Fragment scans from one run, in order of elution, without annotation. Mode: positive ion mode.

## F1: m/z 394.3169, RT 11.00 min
117.055:999 223.118:334 89.060:109 163.097:97 87.044:71 85.101:68 133.086:52 195.123:40 191.092:32

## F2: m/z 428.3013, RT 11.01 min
117.055:999 299.149:221 165.091:129 121.065:107 87.044:74 277.216:71 428.299:44 233.191:41 221.118:36 135.081:32

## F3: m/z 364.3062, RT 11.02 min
117.055:999 179.092:313 85.101:183 87.044:73 119.070:54 347.280:50

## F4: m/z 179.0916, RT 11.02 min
117.055:999 87.044:103 89.060:51

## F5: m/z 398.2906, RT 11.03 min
117.055:999 255.123:339 149.096:120 177.091:106 121.065:81 85.101:73 133.065:62 135.080:34

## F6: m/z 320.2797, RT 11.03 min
117.055:999 135.065:619 85.101:516 103.039:335 303.253:200 288.232:52 99.117:51

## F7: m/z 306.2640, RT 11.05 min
135.065:999 117.055:942 103.039:594 85.101:146 75.044:47

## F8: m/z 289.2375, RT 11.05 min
117.055:999 103.039:653 135.065:482 85.101:114

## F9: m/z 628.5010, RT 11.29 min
89.060:999 133.086:604 177.113:195 85.101:168 285.279:80 611.474:77 117.091:77 87.044:58 97.101:57 447.349:52 83.086:47 329.306:44 628.503:37 111.117:37 415.253:32

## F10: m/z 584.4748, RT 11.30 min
89.060:999 133.086:620 177.113:215 85.101:176 567.448:110 285.279:84 117.091:71 371.228:62 97.101:57 329.305:48 87.044:47 221.139:39 83.086:37 111.117:32 283.175:30

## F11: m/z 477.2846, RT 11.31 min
404.208:999 348.145:504 460.270:409 477.283:384 292.083:325 291.079:215 347.141:202 403.204:174 133.101:55 397.162:52 177.111:51 107.085:46 95.086:46 171.864:43 119.086:42 93.023:40 116.100:37

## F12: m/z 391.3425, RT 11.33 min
89.060:999 133.086:365 195.123:200 85.101:164 177.113:73 107.071:61 391.343:61 151.097:52 97.101:34

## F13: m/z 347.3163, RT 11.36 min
89.060:999 151.097:278 133.086:181 85.101:164 107.070:49

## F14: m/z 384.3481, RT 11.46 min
338.342:999 117.055:396 321.315:317 97.101:293 83.086:252 303.304:242 95.086:217 135.117:193 255.123:189 81.070:164 114.091:159 109.102:154 121.101:154 111.117:127 149.133:112 107.086:102 123.117:99 100.076:89

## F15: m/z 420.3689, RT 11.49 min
131.070:999 87.044:665 149.081:289 303.253:152 83.086:64 85.101:60 420.366:42 89.060:38

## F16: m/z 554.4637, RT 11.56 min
89.060:999 133.086:609 177.113:185 85.101:167 537.440:123 97.101:71 327.203:69 117.091:39 111.117:31 343.321:30

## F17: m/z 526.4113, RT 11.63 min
87.044:999 171.138:725 227.128:579 111.117:474 121.065:439 135.081:400 227.201:331 251.128:307 526.412:305 165.091:305 131.071:258 145.065:212 363.254:191 163.076:164 89.060:164 129.128:155 277.217:150 247.206:139

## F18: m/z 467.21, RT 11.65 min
467.206:999 198.965:438 355.081:379 381.280:294 311.090:242 242.955:206 385.180:91 342.270:85 195.139:50 109.101:40 325.217:38 149.132:14 95.086:14 167.143:13

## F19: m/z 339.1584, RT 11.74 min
339.155:999 142.939:881 298.347:269 233.128:42 259.824:38

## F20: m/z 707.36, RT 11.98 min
707.363:999 587.414:118 91.058:35 357.068:19 358.070:18 361.030:17 362.029:15 359.068:14 301.061:11 223.065:10 302.063:7 287.008:6 300.062:6 93.055:5

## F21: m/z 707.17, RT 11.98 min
587.414:999 91.058:202 287.009:123 358.070:112 301.059:68 356.073:67 357.069:64 362.029:62 361.029:61 359.069:59 432.087:48 302.061:46

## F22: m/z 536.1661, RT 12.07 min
299.062:999 167.056:255 344.977:152 149.045:152 415.037:146 281.051:145 91.058:98 359.029:88 239.095:74 283.030:55 503.108:49 223.064:47 225.043:42 221.085:32

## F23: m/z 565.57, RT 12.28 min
282.279:999 310.311:937 309.326:290 281.295:277 327.337:218 299.306:210 565.569:146

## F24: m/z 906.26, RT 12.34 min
299.062:999 359.029:997 355.072:996 239.096:838 91.057:821 429.089:640 225.044:577 285.009:511 167.056:464 149.045:378 226.953:332 221.084:311 344.979:185 341.019:185 281.050:173 342.999:93 415.039:75 268.978:72

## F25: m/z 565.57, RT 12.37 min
282.279:999 310.311:984 281.295:328 309.327:316 299.306:236 327.337:214 565.568:163

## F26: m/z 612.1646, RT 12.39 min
299.062:999 355.071:610 223.064:339 225.044:288 285.010:221 91.058:182 281.051:143 297.083:129 357.069:120 283.031:71 373.082:68 239.096:35 227.023:33 356.073:32 355.029:30

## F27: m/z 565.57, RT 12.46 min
282.279:999 310.311:952 281.295:297 309.327:276 299.306:215 327.337:209 565.568:146

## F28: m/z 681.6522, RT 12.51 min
381.385:999 645.630:787 100.112:666 364.359:207 117.139:95 83.086:47

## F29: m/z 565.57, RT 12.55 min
282.279:999 310.310:994 309.326:301 281.295:267 299.306:202 327.337:197 565.567:151

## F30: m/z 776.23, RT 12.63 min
355.071:999 299.062:883 285.010:715 91.058:632 359.029:592 223.064:296 225.043:292 167.056:276 371.102:265 429.089:230 149.045:164 281.051:125 268.979:105 297.082:80 373.081:76 341.018:75 283.030:66 342.998:56

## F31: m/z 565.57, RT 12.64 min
282.279:999 310.310:997 281.296:309 309.326:307 327.338:227 299.306:208 565.567:150

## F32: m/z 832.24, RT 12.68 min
299.062:999 355.071:959 239.095:591 285.010:499 91.057:489 167.056:364 359.029:274 225.044:257 221.085:194 344.977:165 149.045:146 415.038:136 281.051:119 373.081:93 418.994:82 429.090:76 268.980:70 283.031:61

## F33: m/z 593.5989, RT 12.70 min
310.310:999 309.327:298 327.338:215 593.597:85

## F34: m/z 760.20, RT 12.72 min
355.071:999 299.062:782 91.057:699 285.010:673 359.029:511 225.043:340 223.064:287 167.056:245 371.103:244 429.090:208 301.059:149 149.045:135 300.061:106 281.051:105 373.081:86 268.978:84 239.095:83 114.074:61

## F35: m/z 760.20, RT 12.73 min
355.071:999 299.062:991 91.058:756 285.010:654 359.029:578 225.043:427 223.064:312 167.056:296 371.102:235 429.089:232 301.059:232 300.062:200 149.045:174 281.052:156 239.095:146 361.028:112 373.081:112 227.023:93

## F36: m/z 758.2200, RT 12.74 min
299.062:999 359.029:416 167.056:323 91.057:239 239.095:234 225.043:212 149.045:172 429.089:167 344.978:162 355.070:159 415.036:148 281.051:129 285.009:115 221.084:95 503.110:80 283.032:52 341.019:39 103.039:34

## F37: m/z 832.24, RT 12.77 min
355.070:999 299.062:935 239.095:549 91.057:531 285.010:446 167.056:343 225.043:273 359.029:252 221.085:209 149.045:171 344.976:155 415.037:113 281.051:106 373.082:91 429.091:87 418.996:74 283.030:63 268.979:57

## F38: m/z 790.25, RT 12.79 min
237.080:999 299.062:884 355.071:861 359.029:678 91.058:613 285.010:610 429.089:264 167.056:239 225.044:215 371.102:195 223.064:152 149.045:141 281.050:109 268.979:80 341.018:77 239.096:74 344.978:68 415.037:67

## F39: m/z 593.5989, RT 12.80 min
310.310:999 309.326:275 327.337:205 593.597:70

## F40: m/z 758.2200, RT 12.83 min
299.062:999 359.029:369 167.056:331 91.057:305 239.095:233 149.045:185 225.043:185 344.977:153 415.038:130 355.071:126 281.051:120 429.089:112 285.010:111 221.085:97 503.108:57 283.031:47 342.998:39 227.023:33

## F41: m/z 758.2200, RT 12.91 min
299.062:999 359.029:377 167.056:314 91.057:283 239.095:241 225.043:197 149.045:186 344.977:150 355.070:139 415.037:135 281.051:126 429.089:122 285.010:100 221.085:93 503.108:58 283.030:50 341.019:37 342.998:37

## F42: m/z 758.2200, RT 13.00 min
299.062:999 359.029:390 167.056:334 91.058:287 239.095:241 225.043:195 149.045:177 344.977:152 415.038:149 355.070:146 281.051:137 429.090:135 221.085:99 285.010:98 503.109:78 283.030:59 341.019:41 342.998:33

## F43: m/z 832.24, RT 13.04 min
355.071:999 299.062:915 239.095:502 91.058:472 285.010:376 167.056:328 359.029:236 225.044:229 149.045:165 221.085:156 344.977:140 281.051:102 415.037:95 418.998:84 373.080:83 429.089:70 268.978:43 283.032:41

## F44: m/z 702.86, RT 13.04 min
226.952:999 158.964:460 90.977:361 362.927:216 227.201:67 294.939:45 430.914:37

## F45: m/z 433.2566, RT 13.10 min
433.257:999 232.929:252 264.874:151 250.939:105 248.901:57 226.894:51 263.876:49 266.912:44 282.882:41 369.826:40 330.814:37 208.883:34 214.919:34 84.960:31 83.887:29 387.830:28 78.869:26 90.976:26

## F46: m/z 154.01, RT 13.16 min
84.960:999 112.967:842 90.001:432 101.011:415 130.978:251 112.978:248 99.987:220 99.006:198 89.002:179 113.964:174 130.990:150 102.970:128 117.998:120 89.951:119 119.957:99 90.020:98 141.959:98 113.017:93

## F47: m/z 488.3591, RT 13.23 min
89.060:999 359.207:769 133.086:723 121.065:653 277.216:415 165.091:325 471.331:307 117.055:292 233.191:237 147.081:225 177.113:202 209.117:171 87.044:74 135.080:67 271.154:66 133.065:60 175.112:56 419.176:52

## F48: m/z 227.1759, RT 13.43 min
100.112:999 227.176:464 209.165:346 90.977:67 208.944:50 83.086:49 121.101:40 203.938:33 149.096:32 167.070:31 84.960:31

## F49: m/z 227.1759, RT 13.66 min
100.112:999 227.176:503 209.165:330 90.977:87 203.938:58 208.944:49 121.101:43 83.086:41 107.086:39 167.071:37 185.928:35 149.096:33 163.076:32

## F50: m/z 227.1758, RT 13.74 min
100.112:999 227.176:631 209.165:372 90.977:81 203.939:65 167.071:48 208.944:47 121.101:39 107.085:39 135.081:38 93.070:34 121.065:33 149.096:33 83.086:32

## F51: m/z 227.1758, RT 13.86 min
100.112:999 227.176:476 209.166:268 90.977:83 203.939:66 83.086:61 208.944:57 149.096:37 167.071:36 107.086:36 121.101:35 109.102:33 185.928:32 121.065:32

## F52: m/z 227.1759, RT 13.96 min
100.112:999 227.176:388 209.165:275 90.977:73 83.086:57 208.943:48 203.939:48 121.101:30

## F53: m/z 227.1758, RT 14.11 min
100.112:999 227.176:711 209.165:396 90.977:65 203.938:55 83.086:42 208.944:40 121.101:38 93.070:36 135.080:35 181.086:35 149.096:34 185.928:30

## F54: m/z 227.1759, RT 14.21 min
100.112:999 227.176:454 209.166:318 90.977:84 203.939:55 83.086:50 208.945:47 121.101:40 167.071:39 107.085:35 121.065:33 185.928:31

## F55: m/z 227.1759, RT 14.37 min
100.112:999 227.176:616 209.165:360 90.977:79 121.101:54 121.065:40 107.086:39 203.939:39 83.086:33 95.086:33 135.081:31 97.065:30

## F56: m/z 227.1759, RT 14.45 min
100.112:999 227.176:524 209.166:359 90.977:96 83.086:46 203.938:45 121.102:44 167.071:40 93.070:40 149.060:39 208.945:38 135.080:38

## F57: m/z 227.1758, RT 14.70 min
100.112:999 227.176:518 209.166:287 90.977:126 83.086:56 121.101:46 107.086:44 167.071:43 167.107:37 203.939:36

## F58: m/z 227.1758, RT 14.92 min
100.112:999 227.176:484 209.165:347 90.977:77 121.101:47 167.071:41 121.065:38 83.086:36 149.096:34 203.938:33

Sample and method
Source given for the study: environmental samples
MS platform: Q Exactive
Run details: extract: solid-phase extraction (PPL); material: reef seawater dissolved organic matter (PPL extract); setting: coral reef, Moorea
Study: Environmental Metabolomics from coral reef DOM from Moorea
